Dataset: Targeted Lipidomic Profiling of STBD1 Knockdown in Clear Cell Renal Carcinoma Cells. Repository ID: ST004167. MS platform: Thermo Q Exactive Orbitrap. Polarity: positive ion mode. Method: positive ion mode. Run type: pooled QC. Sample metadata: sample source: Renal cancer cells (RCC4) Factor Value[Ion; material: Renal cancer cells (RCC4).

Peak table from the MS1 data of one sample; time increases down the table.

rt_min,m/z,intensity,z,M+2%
16.89,614.4845,1.0e5,-,-
16.89,516.3327,1.0e5,-,-
16.89,377.3261,9.3e4,-,-
16.89,694.5385,9.2e4,-,-
16.89,281.2474,8.4e4,-,-
16.89,665.4607,6.3e4,-,-
16.89,265.2159,6.1e4,-,-
16.92,961.8202,3.7e5,1,-
16.92,917.7943,3.7e5,1,-
16.92,943.8086,2.4e5,1,-
16.92,964.8698,1.5e5,1,-
16.92,746.6809,1.4e5,-,-
16.95,987.8362,2.5e5,1,-
16.95,887.8264,2.3e5,-,-
16.95,1013.8515,1.9e5,1,-
16.95,372.3475,4.1e4,-,-
16.95,824.7709,4.0e4,-,-
16.97,923.8043,8.9e5,1,-
16.97,845.7967,6.6e5,1,-
16.97,1034.9109,3.5e5,1,-
16.97,949.8203,2.5e5,1,-
16.97,946.9177,1.8e5,1,-
16.97,591.5352,1.8e5,1,-
16.97,619.5664,1.6e5,-,-
16.97,593.5509,1.5e5,-,-
16.97,226.9514,1.5e5,-,-
16.97,996.8894,1.3e5,1,-
16.97,565.5197,1.2e5,-,-
16.97,468.3902,1.2e5,-,-
16.97,256.2634,1.0e5,-,-
16.97,1060.9271,9.4e4,1,-
16.97,1039.8676,6.4e4,-,-
16.97,239.1488,5.8e4,-,-
16.97,258.2791,3.9e4,-,-
16.97,610.1851,3.7e4,-,-
17.00,888.8388,8.1e5,1,-
17.00,871.7730,7.7e5,1,15
17.00,591.5713,7.5e5,1,-
17.00,878.8547,4.1e5,-,-
17.00,920.9015,3.4e5,-,-
17.00,970.8794,2.1e5,1,-
17.00,893.7949,2.1e5,1,-
17.00,535.5090,1.4e5,-,-
17.00,952.8698,9.1e4,-,-
17.00,570.5479,7.4e4,-,-
17.00,283.1905,5.5e4,-,-
17.00,226.1802,4.8e4,-,-
17.00,352.8976,4.5e4,-,-
17.02,523.4727,1.7e5,-,-
17.05,919.8096,8.0e4,1,-
17.05,615.5728,7.4e4,-,-
17.05,1022.9096,5.3e4,-,-
17.08,1016.9580,4.7e5,1,-
17.08,1002.9419,3.6e5,1,-
17.08,914.8535,3.5e5,1,-
17.08,659.5978,2.0e5,-,-
17.08,480.3089,1.8e5,-,-
17.08,953.7912,1.6e5,-,-
17.08,1042.9740,1.4e5,1,-
17.08,1028.9583,9.7e4,-,-
17.08,971.8394,9.5e4,1,-
17.08,1001.9315,8.8e4,-,-
17.08,253.2162,8.4e4,-,-
17.08,269.2474,7.0e4,-,-
17.08,483.4088,6.3e4,-,-
17.08,385.3499,4.9e4,-,-
17.08,753.6142,4.4e4,-,-
17.08,488.3953,4.0e4,-,-
17.08,249.1849,3.7e4,-,-
17.10,922.8758,8.6e5,1,21
17.10,577.5554,7.6e5,1,-
17.10,633.5821,7.4e5,1,18
17.10,950.9095,7.4e5,1,-
17.10,948.8919,7.1e5,1,-
17.10,976.9265,6.8e5,1,22
17.10,876.8387,4.5e5,1,-
17.10,936.8953,4.4e5,-,-
17.10,966.8851,4.4e5,1,24
17.10,855.7776,4.2e5,1,-
17.10,962.9120,4.1e5,1,-
17.10,927.7790,3.9e5,1,-
17.10,974.9082,3.3e5,1,-
17.10,901.7622,3.2e5,-,-
17.10,945.8242,2.9e5,1,26
17.10,989.8518,2.2e5,1,-
17.10,631.5662,2.2e5,-,-
17.10,632.5703,1.8e5,-,-
17.10,833.7950,1.6e5,-,-
17.10,416.2152,1.5e5,-,-
17.10,730.5748,1.4e5,-,-
17.10,512.4165,1.2e5,-,-
17.10,603.5717,1.1e5,-,-
17.10,267.1953,9.4e4,-,-
17.10,230.2478,9.0e4,-,-
17.10,1024.9172,8.7e4,1,-
17.10,237.2213,8.4e4,-,-
17.10,313.2372,8.0e4,-,-
17.10,471.4527,6.8e4,-,-
17.10,342.3084,6.3e4,-,-
17.10,396.4087,6.0e4,-,-
17.10,285.2425,5.5e4,-,-
17.10,283.1751,5.4e4,-,-
17.10,439.3824,5.2e4,-,-
17.10,759.2232,5.2e4,-,-
17.10,298.2459,5.0e4,-,-
17.10,902.8548,4.7e4,-,-
17.10,263.2369,4.7e4,-,-
17.13,551.5399,6.0e5,1,-
17.13,1010.9099,5.0e5,1,-
17.13,824.8069,4.5e5,1,15
17.13,829.7619,2.5e5,1,-
17.13,923.8410,1.2e5,-,-
17.13,1015.8659,1.2e5,1,-
17.13,424.3635,1.1e5,-,-
17.13,503.3201,7.6e4,-,-
17.13,255.1954,7.1e4,-,-
17.13,658.5106,5.8e4,-,-
17.13,680.4814,5.1e4,-,-
17.13,906.2605,5.0e4,-,-
17.13,720.5544,4.6e4,-,-
17.13,217.1073,4.3e4,-,-
17.13,791.8101,3.9e4,-,-
17.16,907.9686,3.1e5,-,-
17.16,859.9321,2.4e5,-,-
17.16,241.1798,6.4e4,-,-
17.18,494.0255,8.1e5,2,-
17.18,1036.9269,5.0e5,1,-
17.18,951.8358,3.9e5,-,-
17.18,925.8199,3.6e5,1,-
17.18,1062.9428,3.0e5,1,-
17.18,998.9113,1.8e5,1,-
17.18,978.8551,1.1e5,-,-
17.18,485.4681,5.5e4,-,-
17.21,895.8090,6.7e5,1,-
17.21,617.5873,5.0e5,1,-
17.21,916.8695,3.4e5,1,-
17.21,522.5978,2.2e5,1,-
17.21,899.8041,2.1e5,-,-
17.21,873.8289,2.1e5,-,-
17.21,628.4997,4.6e4,-,-
17.21,576.4187,4.5e4,-,-
17.21,731.7142,4.2e4,-,-
17.21,228.2323,3.9e4,-,-
17.24,948.9322,5.0e5,-,-
17.24,908.9005,4.3e5,-,-
17.24,880.8690,3.7e5,1,-
17.24,987.0432,1.6e5,1,28
17.24,751.5628,1.3e5,-,-
17.24,921.8257,7.7e4,-,-
17.24,242.1206,4.3e4,-,-
17.24,465.4529,3.9e4,-,-
17.24,246.2427,3.8e4,-,-
17.26,453.2291,5.3e5,-,-
17.26,943.8894,1.2e5,-,-
17.26,235.2057,6.7e4,-,-
17.26,536.5772,4.8e4,-,-
17.26,265.2526,4.4e4,-,-
17.26,243.1227,3.7e4,-,-
17.29,991.8671,8.6e5,1,-
17.29,1018.9728,4.4e5,1,18
17.29,1044.9898,4.3e5,1,-
17.29,661.6128,4.2e5,1,-
17.29,1002.9388,2.8e5,1,-
17.29,1030.9737,2.8e5,1,-
17.29,1004.9562,2.5e5,1,-
17.29,687.6287,2.0e5,1,-
17.29,1072.0096,1.5e5,-,-
17.29,1017.8829,1.4e5,1,-
17.29,1028.9578,1.2e5,-,-
17.29,1056.9899,9.6e4,-,-
17.29,659.5970,8.7e4,-,-
17.29,237.1849,5.8e4,-,-
17.29,241.2161,5.2e4,-,-
17.29,408.3685,4.3e4,-,-
17.29,833.2427,3.9e4,-,-
17.32,607.5666,7.0e5,1,-
17.32,878.8547,6.7e5,1,-
17.32,605.5873,3.8e5,1,-
17.32,579.5714,3.5e5,1,-
17.32,992.9557,3.2e5,1,-
17.32,978.9400,2.8e5,1,-
17.32,635.5976,2.7e5,-,-
17.32,883.8094,2.5e5,-,-
17.32,968.9017,2.3e5,1,30
17.32,951.9123,2.0e5,-,-
17.32,904.8708,1.5e5,1,-
17.32,713.2099,1.3e5,-,-
17.32,994.9163,1.1e5,1,-
17.32,634.5858,1.0e5,-,-
17.32,527.4355,5.9e4,-,-
17.32,549.4883,5.6e4,-,-
17.32,432.2383,3.7e4,-,-
17.34,852.8388,3.8e5,1,-
17.34,857.7941,2.1e5,-,-
17.34,425.1977,9.5e4,-,-
17.34,714.7244,6.5e4,2,-
17.37,1000.9279,8.6e5,1,-
17.37,1064.9594,3.0e5,1,-
17.37,979.8679,2.9e5,-,-
17.37,1090.9744,1.4e5,1,-
17.37,1026.9432,8.2e4,1,-
17.40,918.8860,8.3e5,1,-
17.40,922.8804,6.3e5,1,20
17.40,352.1083,2.5e5,-,-
17.40,923.8403,2.4e5,1,-
17.40,953.8518,2.3e5,1,-
17.40,1038.9390,2.3e5,1,-
17.40,645.6186,1.5e5,-,-
17.40,927.8361,8.6e4,1,-
17.43,537.5246,3.8e5,1,-
17.43,875.8440,3.1e5,-,-
17.43,563.5405,2.2e5,-,-
17.43,944.9025,1.7e5,1,-
17.43,921.8985,6.9e4,-,-
17.43,596.5982,6.9e4,-,-
17.43,302.3055,5.5e4,-,-
17.45,845.9169,6.4e5,1,21
17.45,712.7082,1.1e5,2,-
17.45,1085.0201,7.4e4,-,-
17.48,1047.0051,5.0e5,1,28
17.48,1019.8987,4.5e5,1,-
17.48,689.6446,4.3e5,1,-
17.48,1073.0211,4.1e5,1,-
17.48,439.2135,3.4e5,1,-
17.48,577.5197,3.3e5,-,-
17.48,1032.9875,3.0e5,1,30
17.48,1030.9721,2.9e5,-,-
17.48,1059.0053,2.9e5,1,-
17.48,1040.9574,2.8e5,1,-
17.48,661.6134,1.5e5,-,-
17.48,1099.0373,1.1e5,-,-
17.48,454.2325,9.5e4,-,-
17.48,687.6286,8.3e4,-,-
17.48,355.2843,7.7e4,-,-
17.48,283.2633,6.1e4,-,-
17.48,716.2226,4.1e4,-,-
17.48,243.9418,3.8e4,-,-
17.50,941.8519,7.7e5,-,-
17.50,663.6292,3.7e5,-,-
17.50,1020.9879,1.9e5,1,-
17.50,862.8597,1.8e5,1,-
17.50,906.8860,1.5e5,1,-
17.50,635.5983,1.2e5,-,-
17.50,1019.9755,1.0e5,-,-
17.50,996.9343,3.7e4,-,-
17.53,1092.9906,9.3e4,1,-
17.53,607.6028,8.2e4,-,-
17.56,1002.9438,8.5e5,1,36
17.56,620.6135,4.3e5,-,-
17.56,1028.9592,2.3e5,1,-
17.56,1066.9712,1.1e5,1,-
17.59,946.9180,5.9e5,1,-
17.59,950.9127,5.9e5,1,23
17.59,981.8839,1.5e5,-,-
17.59,563.5407,1.4e5,-,-
17.59,972.9337,9.2e4,-,-
17.59,955.8674,7.6e4,-,-
17.59,686.1985,5.2e4,2,-
17.61,647.6347,5.9e5,1,-
17.61,621.6186,5.8e5,1,-
17.61,565.5562,3.9e5,1,-
17.61,925.8568,3.1e5,1,-
17.61,1281.0545,2.5e5,-,-
17.61,537.5249,2.4e5,-,-
17.61,593.5878,1.9e5,-,-
17.61,630.6432,1.4e5,2,-
17.61,591.5720,9.2e4,-,-
17.64,1042.9749,7.6e5,1,34
17.64,894.8862,7.0e5,-,-
17.64,1021.9144,4.8e5,1,-
17.64,1426.3924,1.7e5,-,-
17.64,1068.9886,1.2e5,1,-
17.64,1101.0534,1.1e5,-,-
17.64,607.5665,8.0e4,-,-
17.64,1087.0361,7.5e4,1,-
17.64,279.1592,5.1e4,-,-
17.67,995.8990,8.7e5,1,-
17.67,1075.0368,2.3e5,1,-
17.67,717.6759,1.5e5,-,-
17.67,1061.0207,1.5e5,1,-
17.67,689.6449,1.1e5,-,-
17.67,276.1960,5.0e4,-,-
17.67,1094.9997,4.0e4,1,-
17.69,969.8834,6.2e5,1,-
17.69,691.6604,2.3e5,-,-
17.69,663.6293,1.4e5,-,-
17.69,1035.0030,1.2e5,-,-
17.69,934.9175,1.1e5,-,-
17.72,890.8916,2.3e5,1,-
17.72,1030.9752,2.1e5,1,-
17.72,1499.4138,9.3e4,-,-
17.72,654.6776,3.7e4,2,-
17.75,1004.9594,4.7e5,1,29
17.75,974.9492,2.7e5,1,-
17.75,578.6303,2.4e5,2,-
17.75,1156.2535,1.0e5,1,-
17.77,948.9324,8.8e5,1,-
17.77,675.6660,4.0e5,-,-
17.77,978.9439,3.2e5,1,24
17.77,565.5562,1.9e5,-,-
17.77,563.5409,7.4e4,-,-
17.80,1044.9907,7.3e5,1,28
17.80,1071.0066,2.2e5,1,-
17.80,537.5248,2.1e5,1,-
17.80,1575.4303,1.4e5,-,-
17.80,1097.0204,4.6e4,-,-
17.80,627.6482,4.0e4,2,-
17.83,1023.9302,1.9e5,-,-
17.85,691.6607,6.0e4,-,-
17.85,692.6649,4.6e4,-,-
17.85,1063.0361,4.6e4,-,-
17.88,383.3675,9.5e4,-,-
17.88,1060.0096,5.9e4,-,-
17.91,1032.9904,1.0e5,1,-
17.94,976.9648,3.5e5,-,-
17.94,1099.0381,1.2e5,-,-
17.94,592.6462,7.5e4,-,-
17.97,677.6816,3.1e5,1,-
17.97,1073.0226,2.7e5,1,34
17.97,537.5246,1.1e5,-,-
17.97,650.7184,5.0e4,-,-
17.99,1047.0063,3.8e5,1,28
17.99,1020.9907,2.7e5,1,-
18.02,599.6356,1.5e5,2,-
18.02,1198.2643,7.6e4,1,-
18.10,978.9807,1.5e5,-,-
18.10,1101.0536,1.4e5,1,-
18.13,1075.0380,1.9e5,1,32
18.16,1049.0214,9.3e4,1,-
18.16,678.7501,4.6e4,-,-
18.24,1103.0684,8.7e4,1,-
18.27,1077.0538,7.0e4,-,-
18.33,591.6381,2.8e5,2,-
18.44,1198.2603,4.5e4,-,-
18.44,600.1361,4.0e4,-,-
18.94,719.2698,4.9e4,-,-
19.38,1436.5291,8.4e4,1,58
19.38,256.8207,6.6e4,-,-
19.41,718.7681,1.9e5,2,-
19.44,258.8179,4.1e4,-,-
19.55,239.2249,1.0e5,-,-
19.57,254.8237,5.3e4,-,-
19.57,428.3852,3.9e4,1,-
19.93,353.2667,8.0e4,-,-
19.96,381.2978,1.2e5,1,-
20.18,571.4618,4.8e4,-,-
20.21,206.8940,4.5e4,-,-
20.26,764.5749,5.2e5,1,13
20.26,750.5595,2.0e5,-,-
20.26,556.4427,9.1e4,1,-
20.26,600.4688,7.7e4,-,-
20.26,445.1205,7.3e4,1,-
20.26,584.4740,7.0e4,1,-
20.26,442.4009,4.9e4,-,-
20.26,644.4951,4.5e4,-,-
20.26,371.1014,3.9e4,-,-
20.29,406.3295,1.6e5,1,-
20.32,228.1051,2.2e5,-,-
20.32,272.9697,2.2e5,-,-
20.32,265.0035,4.6e4,-,-
20.34,294.9518,5.5e5,-,-
20.34,250.9878,2.6e5,-,-
20.34,413.2666,5.4e4,-,-
20.37,309.0409,5.6e4,-,-
20.37,410.1616,4.5e4,-,-
20.40,425.1976,2.9e5,1,-
20.40,685.4365,4.0e4,1,-
20.42,338.0926,3.8e5,1,-
20.42,473.2653,2.0e5,1,-
20.42,455.2085,5.0e4,-,-
20.42,467.2451,4.2e4,-,-
20.45,437.1940,1.1e5,-,-
20.45,469.2243,4.8e4,-,-
20.45,459.2494,4.4e4,1,-
20.45,345.8976,3.9e4,-,-
20.48,216.9228,2.1e5,-,-
20.48,218.9198,7.4e4,-,-
20.48,410.8564,6.5e4,-,-
20.48,614.8191,4.4e4,-,-
20.48,304.3000,4.2e4,-,-
20.48,412.8536,3.9e4,-,-
20.50,987.0431,5.1e5,1,-
20.50,420.8851,1.8e5,-,-
20.50,352.8977,1.4e5,-,-
20.50,488.8729,1.3e5,-,-
20.50,295.9566,9.1e4,-,-
20.50,422.8820,6.0e4,-,-
20.50,310.0086,5.1e4,-,-
20.50,261.1309,5.1e4,-,-
20.50,546.8315,4.4e4,-,-
20.50,354.8946,4.3e4,-,-
20.50,954.7567,3.8e4,-,-
20.50,694.8323,3.7e4,-,-
20.53,736.7770,8.3e5,1,-
20.53,494.0253,6.5e5,2,-
20.53,885.8588,5.8e5,-,-
20.53,679.7193,4.8e5,1,-
20.53,851.7222,4.2e5,-,-
20.53,819.7778,3.4e5,1,-
20.53,836.8297,3.2e5,-,-
